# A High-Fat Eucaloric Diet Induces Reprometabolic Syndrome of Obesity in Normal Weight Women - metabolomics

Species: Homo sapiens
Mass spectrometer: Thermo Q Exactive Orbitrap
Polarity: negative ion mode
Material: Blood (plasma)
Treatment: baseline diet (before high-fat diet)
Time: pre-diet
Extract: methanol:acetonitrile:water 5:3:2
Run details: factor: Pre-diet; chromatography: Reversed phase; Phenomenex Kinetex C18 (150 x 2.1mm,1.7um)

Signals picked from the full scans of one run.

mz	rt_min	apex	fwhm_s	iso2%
115.002	0.08	1.5e4	4	-
118.926	0.13	2.1e5	7	-
131.035	0.13	1.6e4	4	-
118.926	0.18	1.7e5	2	-
118.926	0.23	1.8e5	3	-
116.961	0.24	2.2e4	13	-
86.023	0.24	4.2e5	17	-
116.924	0.24	4.4e4	4	-
94.982	0.24	2.4e4	16	-
145.051	0.24	2.2e4	16	-
131.035	0.24	1.5e4	10	-
100.998	0.27	2.4e5	2	-
99.990	0.27	4.1e4	3	-
80.000	0.27	1.5e4	11	-
118.926	0.32	1.9e5	6	-
116.923	0.32	5.0e4	13	-
118.926	0.40	1.8e5	3	-
172.965	0.40	1.4e4	6	-
116.923	0.45	4.9e4	13	-
116.924	0.45	4.6e4	7	-
294.831	0.46	6.8e4	1	-
217.854	0.46	4.0e4	2	-
214.859	0.46	1.6e4	6	-
131.035	0.46	1.4e4	3	-
369.983	0.47	4.4e5	1	-
465.971	0.47	2.5e5	1	-
365.988	0.47	7.6e4	2	-
693.015	0.47	4.3e5	1	-
368.985	0.47	1.5e5	3	-
522.508	0.47	1.2e5	2	-
380.999	0.48	4.0e5	2	-
692.017	0.48	3.3e5	1	-
694.014	0.48	3.2e5	1	-
259.013	0.48	2.9e5	3	-
696.513	0.48	1.8e5	1	-
161.960	0.48	1.6e5	1	-
445.969	0.48	1.3e5	2	-
255.018	0.48	1.3e5	1	-
226.987	0.48	1.2e5	1	-
420.010	0.48	1.1e5	2	-
87.001	0.48	1.0e5	1	-
215.023	0.48	8.1e4	1	-
243.990	0.48	6.5e4	1	-
144.957	0.48	5.9e4	1	-
521.009	0.48	5.9e4	1	-
123.543	0.48	1.8e5	2	-
686.527	0.48	1.6e5	1	-
317.991	0.48	1.4e5	3	-
188.948	0.48	1.1e5	2	-
313.996	0.48	8.5e4	1	-
286.001	0.48	5.7e4	1	-
339.015	0.49	3.1e5	2	-
674.042	0.49	2.8e5	1	-
687.027	0.49	2.7e5	2	-
229.984	0.49	2.4e5	3	-
678.540	0.49	2.2e5	2	-
290.005	0.49	1.9e5	3	-
230.982	0.49	1.8e5	2	-
214.025	0.49	1.7e5	4	-
177.992	0.49	1.6e5	4	-
510.523	0.49	1.6e5	1	-
391.009	0.49	1.4e5	4	-
337.021	0.49	1.4e5	3	-
86.751	0.49	1.2e5	3	-
522.008	0.49	1.2e5	2	-
143.959	0.49	9.4e4	2	-
362.999	0.49	8.8e4	5	-
356.993	0.49	3.6e5	4	-
354.994	0.49	3.3e5	4	-
217.003	0.49	2.5e5	2	-
202.987	0.49	2.4e5	2	-
501.538	0.49	1.8e5	1	-
316.993	0.49	1.6e5	3	-
843.559	0.49	1.4e5	1	-
305.999	0.49	9.9e4	2	-
75.228	0.49	8.0e4	2	-
216.021	0.49	6.9e4	2	-
171.000	0.50	3.3e5	3	-
172.008	0.50	3.0e5	2	-
299.020	0.50	3.0e5	3	-
327.015	0.50	2.8e5	3	-
211.987	0.50	2.5e5	2	-
269.009	0.50	2.1e5	2	-
361.021	0.50	1.9e5	3	-
298.012	0.50	1.8e5	3	-
320.012	0.50	1.8e5	3	-
345.026	0.50	1.7e5	3	-
97.967	0.50	1.6e5	3	-
283.025	0.50	1.6e5	3	-
375.036	0.50	1.2e5	3	-
73.231	0.50	1.1e5	3	-
262.009	0.50	1.0e5	3	-
185.993	0.50	9.4e4	3	-
292.001	0.50	7.2e4	2	-
212.959	0.50	2.2e5	3	-
659.570	0.50	2.1e5	2	-
163.003	0.50	1.9e5	2	-
88.039	0.50	1.9e5	3	-
169.977	0.50	1.8e5	3	-
82.258	0.50	1.5e5	3	-
186.979	0.50	1.4e5	2	-
446.966	0.50	1.2e5	3	-
305.063	0.50	1.0e5	4	-
272.033	0.50	9.8e4	2	-
642.094	0.50	8.6e4	3	-
273.073	0.51	2.5e5	4	-
256.001	0.51	2.2e5	3	-
669.556	0.51	1.7e5	3	-
228.990	0.51	1.6e5	3	-
328.023	0.51	1.5e5	3	-
140.002	0.51	1.4e5	3	-
125.986	0.51	1.0e5	2	-
129.066	0.51	1.0e5	3	-
169.061	0.51	7.2e4	5	-
158.045	0.51	4.1e5	3	-
101.047	0.51	3.6e5	2	-
330.095	0.51	3.5e5	4	-
100.039	0.51	3.2e5	3	-
141.065	0.51	2.8e5	1	-
97.958	0.51	2.8e5	1	-
271.025	0.51	2.7e5	3	-
583.175	0.51	2.5e5	2	-
85.028	0.51	2.2e5	2	-
130.032	0.51	2.0e5	3	-
144.029	0.51	1.8e5	8	-
171.076	0.51	1.5e5	3	-
257.022	0.51	1.4e5	3	-
304.010	0.51	1.4e5	3	-
334.027	0.51	1.4e5	3	-
321.042	0.51	1.3e5	3	-
254.994	0.51	1.3e5	3	-
183.993	0.51	1.1e5	4	-
240.043	0.51	1.1e5	3	-
311.020	0.51	9.8e4	3	-
194.927	0.52	4.0e5	2	-
88.039	0.52	4.0e5	2	-
245.078	0.52	4.0e5	3	-
160.024	0.52	3.9e5	3	-
207.014	0.52	3.8e5	3	-
72.771	0.52	3.8e5	3	-
231.062	0.52	2.6e5	4	-
444.970	0.52	2.5e5	2	-
209.030	0.52	2.4e5	4	-
496.046	0.52	2.4e5	3	-
131.001	0.52	2.3e5	4	-
268.055	0.52	2.1e5	2	-
951.158	0.52	2.1e5	3	-
176.992	0.52	2.0e5	4	-
98.963	0.52	1.8e5	1	-
387.036	0.52	1.8e5	2	-
263.010	0.52	1.7e5	4	-
352.015	0.52	1.6e5	3	-
229.083	0.52	1.6e5	3	-
287.052	0.52	1.2e5	3	-
290.100	0.52	1.1e5	4	-
166.505	0.52	1.1e5	2	-
171.040	0.52	1.0e5	5	-
651.582	0.52	1.0e5	2	-
73.230	0.52	8.6e4	3	-
69.014	0.52	8.5e4	2	-
486.061	0.52	4.0e5	2	-
353.996	0.52	3.5e5	4	-
661.067	0.52	3.2e5	3	58
173.056	0.52	3.2e5	3	-
719.093	0.52	1.9e5	2	-
411.020	0.52	1.5e5	1	-
180.498	0.52	1.3e5	4	-
163.024	0.52	1.3e5	2	-
367.005	0.52	1.2e5	2	-
323.002	0.52	1.1e5	2	-
543.539	0.52	9.7e4	2	-
378.019	0.53	3.6e5	2	-
757.043	0.53	3.6e5	2	-
206.860	0.53	1.4e5	2	-
194.936	0.53	1.4e5	2	-
775.016	0.53	1.4e5	3	-
563.116	0.53	1.1e5	3	-
404.951	0.53	8.8e4	2	-
674.033	0.54	4.2e5	3	-
170.832	0.54	4.1e5	3	-
402.954	0.54	2.3e5	3	-
168.835	0.54	2.2e5	3	-
645.090	0.54	1.2e5	2	-
119.024	0.54	9.5e4	6	-
307.115	0.54	6.3e4	3	-
444.981	0.54	4.2e5	2	-
411.031	0.54	3.0e5	2	-
172.829	0.54	2.6e5	2	-
772.010	0.54	1.6e5	2	-
446.976	0.54	1.5e5	2	-
126.030	0.54	1.1e5	6	-
91.989	0.54	5.8e4	3	-
148.863	0.55	4.2e5	3	-
194.946	0.55	3.5e5	3	-
208.867	0.55	3.1e5	3	-
176.935	0.55	2.2e5	3	-
445.979	0.55	1.9e5	2	-
98.972	0.55	1.7e5	3	-
386.989	0.55	1.5e5	2	-
149.011	0.55	1.3e5	4	-
